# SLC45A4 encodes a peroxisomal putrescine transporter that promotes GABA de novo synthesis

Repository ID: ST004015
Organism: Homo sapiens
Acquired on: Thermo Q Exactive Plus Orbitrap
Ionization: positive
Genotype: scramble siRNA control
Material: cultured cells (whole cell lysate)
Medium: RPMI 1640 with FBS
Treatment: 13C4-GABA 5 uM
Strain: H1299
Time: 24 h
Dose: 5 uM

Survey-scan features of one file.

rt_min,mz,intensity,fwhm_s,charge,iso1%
7.92,241.154,7.2e4,12,-,-
7.92,251.063,3.9e4,18,-,-
7.93,152.107,9.5e4,513,-,-
7.93,449.127,4.2e4,18,-,-
7.93,252.180,3.7e4,78,-,-
7.93,368.264,3.4e4,29,-,-
7.93,133.101,3.3e4,107,-,-
7.93,278.131,3.4e4,42,-,-
7.94,365.104,4.5e4,22,-,-
7.94,179.128,3.2e4,45,-,-
7.95,385.128,4.4e4,9,-,-
7.95,134.066,1.5e5,3,-,-
7.96,190.992,8.2e4,11,-,-
7.96,124.076,5.3e4,356,-,-
7.97,323.080,3.5e4,15,-,-
7.97,367.237,3.2e4,24,-,-
7.97,257.099,3.4e4,17,-,-
7.98,301.098,3.2e4,13,-,-
7.99,296.242,3.3e4,35,-,-
8.03,92.047,4.0e4,17,-,-
8.04,106.050,2.1e5,19,-,-
8.06,330.118,4.2e4,10,-,-
8.06,286.248,4.2e4,105,-,-
8.06,330.107,3.7e4,12,-,-
8.07,324.102,9.1e4,12,-,-
8.07,171.016,8.2e4,11,-,-
8.07,352.100,4.2e4,12,-,-
8.08,346.084,7.8e4,12,-,-
8.08,399.177,3.7e4,28,-,-
8.08,391.233,3.5e4,16,-,-
8.11,116.034,9.7e4,22,-,-
8.11,192.998,4.3e4,16,-,-
8.14,208.025,5.0e4,36,-,-
8.14,230.007,4.3e4,23,-,-
8.14,259.027,3.6e4,18,-,-
8.14,88.040,3.6e4,31,-,-
8.15,134.064,1.5e5,23,-,-
8.17,87.056,2.8e5,27,-,-
8.17,162.907,6.3e4,24,-,-
8.17,154.021,3.9e4,18,-,-
8.18,303.061,7.4e4,17,-,-
8.18,325.043,6.4e4,15,-,-
8.19,215.051,1.0e5,27,-,-
8.20,107.967,4.5e4,29,-,-
8.20,327.851,3.4e4,11,-,-
8.21,128.953,1.3e5,36,-,-
8.23,335.013,8.6e4,24,-,-
8.23,237.033,8.4e4,26,-,-
8.25,253.010,2.0e5,27,-,-
8.26,253.060,6.6e4,24,-,-
8.27,212.034,1.6e5,26,-,-
8.27,160.133,6.9e4,11,-,-
8.27,231.028,1.5e5,29,-,-
8.32,296.065,1.4e5,5,-,-
8.32,362.094,5.8e4,7,-,-
8.32,277.083,3.9e4,5,-,-
8.32,428.110,3.9e4,7,-,-
8.32,316.163,3.2e4,5,-,-
8.33,362.082,3.7e4,7,-,-
8.33,226.083,3.5e4,5,-,-
8.34,478.323,3.4e4,6,-,-
8.34,356.077,2.0e5,8,1,11
8.34,378.059,4.7e4,7,-,-
8.34,438.081,3.5e4,7,-,-
8.35,340.100,5.8e4,7,-,-
8.38,220.081,4.0e4,6,-,-
8.39,410.999,4.2e4,28,-,-
8.41,142.035,1.3e5,41,-,-
8.43,197.992,3.4e4,30,-,-
8.45,206.027,1.5e5,39,-,-
8.46,279.919,6.3e4,35,-,-
8.47,184.003,4.1e4,41,-,-
8.47,296.956,3.5e4,27,-,-
8.48,218.984,3.3e4,22,-,-
8.49,404.992,5.0e4,23,-,-
8.49,302.973,4.5e4,35,-,-
8.49,237.978,4.3e4,24,-,-
8.49,280.979,3.4e4,26,-,-
8.50,247.003,1.3e5,37,-,-
8.50,239.018,8.4e4,27,-,-
8.50,496.956,6.3e4,11,-,-
8.50,213.970,4.1e4,28,-,-
8.50,282.932,5.7e4,28,-,-
8.50,480.978,3.8e4,11,-,-
8.50,265.955,3.3e4,33,-,-
8.51,280.953,7.0e4,27,-,-
8.51,299.970,9.9e4,24,-,-
8.51,198.989,9.7e4,30,-,-
8.52,322.989,8.5e4,24,-,-
8.52,379.993,7.3e4,25,-,-
8.52,364.016,4.8e4,25,-,-
8.53,338.967,2.7e5,24,-,-
8.53,278.955,4.8e4,32,-,-
8.53,282.013,4.3e4,21,-,-
8.53,188.175,2.0e5,40,-,-
8.53,420.970,1.0e5,24,-,-
8.53,344.984,5.7e4,36,-,-
8.53,223.008,5.6e4,33,-,-
8.53,323.039,4.3e4,24,-,-
8.54,124.087,9.5e4,529,-,-
8.55,349.117,3.6e4,13,-,-
8.55,325.019,3.2e4,24,-,-
8.56,361.041,6.4e4,8,-,-
8.56,336.012,3.2e4,6,-,-
8.57,190.071,1.9e5,6,-,-
8.57,386.277,4.2e4,11,-,-
8.58,279.038,1.4e5,7,-,-
8.58,263.061,1.0e5,7,-,-
8.58,238.045,9.9e4,7,-,-
8.58,339.059,8.3e4,6,-,-
8.58,314.031,5.4e4,7,-,-
8.58,391.233,3.5e4,6,-,-
8.58,189.087,2.9e5,7,1,9
8.58,168.123,2.7e5,699,1,8
8.58,212.052,4.0e4,5,-,-
8.59,320.065,1.2e5,8,-,-
8.59,203.052,6.9e4,5,-,-
8.60,367.079,1.2e5,7,-,-
8.60,269.098,1.5e5,7,1,15
8.61,285.076,2.0e5,8,-,-
8.61,326.102,1.9e5,7,1,12
8.61,345.097,1.3e5,7,-,-
8.61,209.090,1.2e5,5,-,-
8.62,140.107,3.2e4,49,-,-
8.63,136.078,1.7e5,5,-,-
8.64,251.069,5.1e4,7,-,-
8.64,291.080,3.3e4,7,-,-
8.64,227.069,3.6e4,67,-,-
8.65,167.055,3.6e4,80,-,-
8.65,188.091,3.5e4,614,-,-
8.66,256.964,4.4e4,21,-,-
8.67,127.123,3.3e4,87,-,-
8.69,297.990,2.3e5,25,1,11
8.69,185.045,4.2e4,57,-,-
8.69,240.002,3.9e4,25,-,-
8.69,281.029,8.0e4,25,-,-
8.70,255.028,2.0e5,5,1,10
8.70,149.060,1.1e5,9,-,-
8.70,255.980,1.0e5,24,-,-
8.70,296.055,7.3e4,5,-,-
8.70,274.023,6.1e4,5,-,-
8.70,389.050,5.2e4,5,-,-
8.70,186.043,5.1e4,63,-,-
8.70,202.994,3.4e4,83,-,-
8.70,125.107,3.3e4,57,-,-
8.70,352.996,3.3e4,4,-,-
8.71,280.027,6.5e4,4,-,-
8.71,393.973,4.1e4,5,-,-
8.71,258.045,3.5e4,4,-,-
8.71,159.016,3.4e4,29,-,-
8.71,296.005,2.5e5,5,1,29
8.71,202.056,7.6e4,64,-,-
8.71,411.031,4.3e4,4,-,-
8.72,315.049,1.1e5,5,-,-
8.72,317.987,7.6e4,5,-,-
8.72,220.019,1.9e5,7,-,-
8.72,233.076,1.0e5,6,-,-
8.72,149.060,9.6e4,4,-,-
8.72,339.017,9.0e4,25,-,-
8.72,340.996,5.9e4,26,-,-
8.75,383.037,7.8e4,4,-,-
8.76,289.992,1.2e5,6,-,-
8.76,252.032,1.1e5,8,-,-
8.76,365.978,6.5e4,4,-,-
8.76,309.036,5.3e4,8,-,-
8.76,214.006,4.7e4,22,-,-
8.76,274.014,4.1e4,4,-,-
8.76,361.056,1.5e5,6,-,-
8.76,350.000,5.3e4,6,-,-
8.77,508.108,5.9e4,3,-,-
8.77,249.015,5.4e4,9,-,-
8.77,434.015,4.2e4,3,-,-
8.77,385.022,4.0e4,6,-,-
8.77,530.091,3.5e4,2,-,-
8.77,377.023,9.1e4,6,-,-
8.77,371.006,8.3e4,6,-,-
8.77,325.001,6.2e4,9,-,-
8.77,198.037,3.4e4,4,-,-
8.77,112.087,3.4e4,144,-,-
8.77,407.004,3.4e4,4,-,-
8.78,136.078,2.3e5,5,-,-
8.78,546.058,7.9e4,4,-,-
8.78,196.619,6.6e4,3,-,-
8.78,412.033,5.5e4,5,-,-
8.78,252.082,4.1e4,8,-,-
8.78,263.087,3.9e4,5,-,-
8.78,392.988,3.1e4,4,-,-
8.78,361.183,1.2e5,16,-,-
8.78,649.134,6.2e4,4,-,-
8.78,709.076,5.5e4,3,-,-
8.78,226.037,5.2e4,6,-,-
8.78,171.016,4.4e4,5,-,-
8.78,207.998,4.2e4,6,-,-
8.78,141.998,3.9e4,29,-,-
8.78,343.996,3.7e4,5,-,-
8.78,671.117,3.6e4,2,-,-
8.79,518.060,2.7e5,4,1,19
8.79,339.064,2.0e5,4,-,-
8.79,524.078,1.5e5,4,-,-
8.79,687.095,9.3e4,4,-,-
8.79,175.119,7.9e4,14,-,-
8.79,365.105,6.9e4,8,-,-
8.79,148.117,5.6e4,3,-,-
8.79,415.050,3.7e4,4,-,-
8.79,693.106,3.4e4,2,-,-
8.79,264.001,3.2e4,6,-,-
8.80,287.054,2.5e5,8,-,-
8.80,247.166,1.6e5,167,-,-
8.80,665.112,1.1e5,4,-,-
8.80,211.056,7.9e4,8,-,-
8.80,464.135,7.7e4,4,-,-
8.80,339.077,7.4e4,5,-,-
8.80,431.026,6.6e4,6,-,-
8.80,432.985,5.8e4,5,-,-
8.80,349.117,4.9e4,10,-,-
8.80,230.050,2.3e5,9,-,-
8.80,176.083,1.8e5,6,-,-
8.80,268.060,1.7e5,9,-,-
8.80,317.095,6.3e4,4,-,-
8.80,260.145,4.7e4,4,-,-
8.80,703.059,4.4e4,3,-,-
8.80,351.032,4.1e4,5,-,-
8.80,352.032,4.1e4,3,-,-
8.80,142.134,3.8e4,66,-,-
8.80,169.058,3.7e4,5,-,-
8.80,850.110,3.5e4,2,-,-
8.81,149.057,2.3e5,6,-,-
8.81,155.042,2.1e5,6,-,-
8.81,540.042,6.9e4,4,-,-
8.81,340.066,4.3e4,5,-,-
8.81,152.031,4.3e4,3,-,-
8.81,133.097,3.3e4,12,-,-
8.81,186.016,1.3e5,4,-,-
8.81,166.667,1.1e5,62,2,23
8.81,131.034,1.0e5,6,-,-
8.81,85.029,7.4e4,6,-,-
8.81,186.007,7.0e4,7,-,-
8.81,155.105,6.5e4,10,-,-
8.82,171.076,1.2e5,7,-,-
8.82,134.117,1.1e5,99,-,-
8.82,228.037,8.3e4,7,-,-
8.82,92.071,7.3e4,144,-,-
8.82,86.097,6.8e4,150,-,-
8.82,508.100,3.9e4,6,-,-
8.82,258.110,1.9e5,10,-,-
8.82,85.048,1.7e5,6,-,-
8.82,117.066,1.2e5,8,-,-
8.82,103.059,8.6e4,6,-,-
8.82,157.170,5.9e4,28,-,-
8.82,662.111,5.0e4,3,-,-
8.83,210.183,5.2e4,5,-,-
8.83,139.134,3.8e4,6,-,-
8.83,234.181,3.4e4,20,-,-
8.84,678.089,8.8e4,4,-,-
8.84,183.032,4.1e4,67,-,-
8.84,232.048,3.8e4,7,-,-
8.84,102.034,3.7e4,4,-,-
8.84,478.323,1.0e5,15,-,-
8.84,175.001,7.2e4,60,-,-
8.84,176.103,4.0e4,11,-,-
8.84,700.071,3.7e4,4,-,-
8.85,477.113,1.2e5,5,1,30
8.85,115.118,8.0e4,37,-,-
8.85,499.094,5.7e4,5,-,-
8.85,141.138,4.4e4,52,-,-
8.85,85.042,4.2e4,7,-,-
8.85,515.073,2.3e5,6,1,21
8.85,168.154,7.8e4,11,-,-
8.85,350.216,3.2e4,9,-,-
8.86,211.012,8.5e4,19,-,-
8.86,239.665,7.4e4,19,-,-
8.86,402.210,4.1e4,13,-,-
8.86,124.112,3.4e4,92,-,-
8.86,139.123,1.3e5,96,-,-
8.86,133.133,8.0e4,179,-,-
8.86,531.037,7.4e4,8,-,-
8.86,697.084,5.6e4,10,-,-
8.86,129.066,4.2e4,11,-,-
8.86,838.119,3.9e4,6,-,-
8.87,361.078,4.8e4,10,-,-
8.87,222.112,4.5e4,68,-,-
8.87,276.064,5.6e4,8,-,-
8.87,112.095,3.8e4,89,-,-
8.87,148.096,3.8e4,52,-,-
8.87,300.062,3.7e4,7,-,-
8.88,366.143,2.8e5,7,-,-
8.88,179.048,1.1e5,8,-,-
8.88,149.013,7.9e4,13,-,-
8.88,288.064,7.1e4,8,-,-
8.88,259.038,5.5e4,7,-,-
8.88,668.132,3.7e4,7,-,-
8.88,301.212,3.2e4,4,-,-
8.89,653.120,2.8e5,7,1,29
8.89,387.064,8.9e4,9,-,-
8.89,328.057,7.5e4,7,-,-
8.89,659.138,7.2e4,8,-,-
8.89,630.184,5.8e4,6,-,-
8.89,114.128,5.6e4,60,-,-
8.89,537.055,5.4e4,10,-,-
8.89,260.070,4.4e4,8,-,-
8.89,151.011,4.0e4,13,-,-
8.89,327.348,4.0e4,14,-,-
8.89,406.058,3.0e5,9,1,15
8.89,637.157,2.5e5,6,1,23
8.89,675.102,1.4e5,7,1,26
8.89,339.096,1.2e5,9,-,-
8.89,339.133,8.9e4,6,-,-
8.89,428.040,4.9e4,14,-,-
8.89,369.004,4.1e4,6,-,-
8.90,177.033,2.7e5,8,-,-
8.90,316.057,1.3e5,7,-,-
8.90,289.048,9.9e4,8,-,-
8.90,277.048,8.1e4,8,-,-
8.90,162.008,7.9e4,17,-,-
8.90,304.059,6.5e4,8,-,-
8.90,89.079,5.7e4,712,-,-
8.90,233.058,5.4e4,8,-,-
8.90,332.031,5.2e4,7,-,-
8.90,367.148,4.3e4,7,-,-
8.90,353.058,4.0e4,14,-,-
8.90,164.007,4.0e4,10,-,-
8.90,274.048,3.7e4,9,-,-
8.90,141.066,3.7e4,426,-,-
8.90,189.018,3.7e4,37,-,-
8.90,390.081,7.8e4,11,-,-
8.90,313.057,3.5e4,6,-,-
8.90,126.022,3.3e4,25,-,-
8.91,351.132,5.0e4,4,-,-
8.91,293.090,3.8e4,6,-,-
8.91,347.041,5.4e4,10,-,-
8.91,356.075,5.4e4,11,-,-
8.91,361.047,3.5e4,12,-,-
8.91,101.116,3.2e4,22,-,-
8.92,146.980,3.0e5,16,-,-
8.92,407.207,1.5e5,13,-,-
8.92,340.080,8.3e4,12,-,-
8.92,336.132,3.9e4,6,-,-
8.92,116.126,3.4e4,83,-,-
8.92,355.090,3.3e4,8,-,-
8.93,199.039,2.4e5,58,-,-
8.93,390.227,1.6e5,13,-,-
8.93,322.070,1.0e5,11,-,-
8.93,409.045,9.9e4,12,-,-
8.93,296.242,3.2e4,24,-,-
8.93,386.277,1.4e5,14,-,-
8.93,406.201,5.5e4,13,-,-
8.93,444.004,4.8e4,14,-,-
8.94,218.033,2.4e5,59,-,-
8.94,87.092,7.8e4,112,-,-
8.94,195.624,6.2e4,13,-,-
8.94,265.176,3.7e4,66,-,-
8.94,385.271,5.3e4,16,-,-
8.95,368.019,1.3e5,15,-,-
8.95,183.061,7.5e4,67,-,-
8.97,479.074,5.1e4,9,-,-
8.97,450.022,9.2e4,17,-,-
8.97,116.034,4.0e4,15,-,-
8.99,216.035,3.2e4,15,-,-
9.00,135.048,4.6e4,16,-,-
9.00,254.044,4.1e4,19,-,-
9.01,374.036,9.2e4,16,-,-
9.01,249.985,3.2e4,15,-,-
9.02,242.052,1.1e5,62,-,-
9.02,88.040,7.1e4,18,-,-
9.02,526.008,4.7e4,18,-,-
9.02,232.012,6.5e4,21,-,-
9.05,178.008,9.1e4,24,-,-
9.06,213.018,5.8e4,21,-,-
9.08,253.994,9.4e4,22,-,-
9.10,139.018,4.8e4,65,-,-
9.12,275.976,5.2e4,22,-,-
9.15,280.953,4.7e4,42,-,-
9.16,143.995,9.4e4,66,-,-
9.16,183.024,7.6e4,67,-,-
9.16,204.015,6.5e4,56,-,-
9.17,201.026,1.8e5,62,-,-
9.17,182.026,8.2e4,68,-,-
9.18,141.005,1.9e5,66,-,-
9.18,173.078,4.1e4,30,-,-
9.18,273.167,3.2e4,36,-,-
9.19,185.021,2.2e5,74,-,-
9.19,147.162,6.3e4,66,-,-
9.19,91.052,3.8e4,138,-,-
9.20,102.034,3.4e4,38,-,-
9.21,97.992,4.8e4,64,-,-
9.21,219.017,4.5e4,57,-,-
9.21,239.018,5.3e4,27,-,-
9.22,339.017,8.2e4,27,-,-
9.22,154.005,6.7e4,66,-,-
9.22,170.165,1.5e5,44,-,-
9.22,379.993,1.0e5,25,-,-
9.22,260.044,1.0e5,56,-,-
9.22,340.996,5.8e4,25,-,-
9.23,206.027,1.3e5,32,-,-
9.24,281.029,5.4e4,27,-,-
9.24,213.970,3.6e4,29,-,-
9.25,299.970,9.5e4,27,-,-
9.25,496.956,8.8e4,21,-,-
9.25,297.007,5.6e4,23,-,-
9.25,296.956,4.6e4,20,-,-
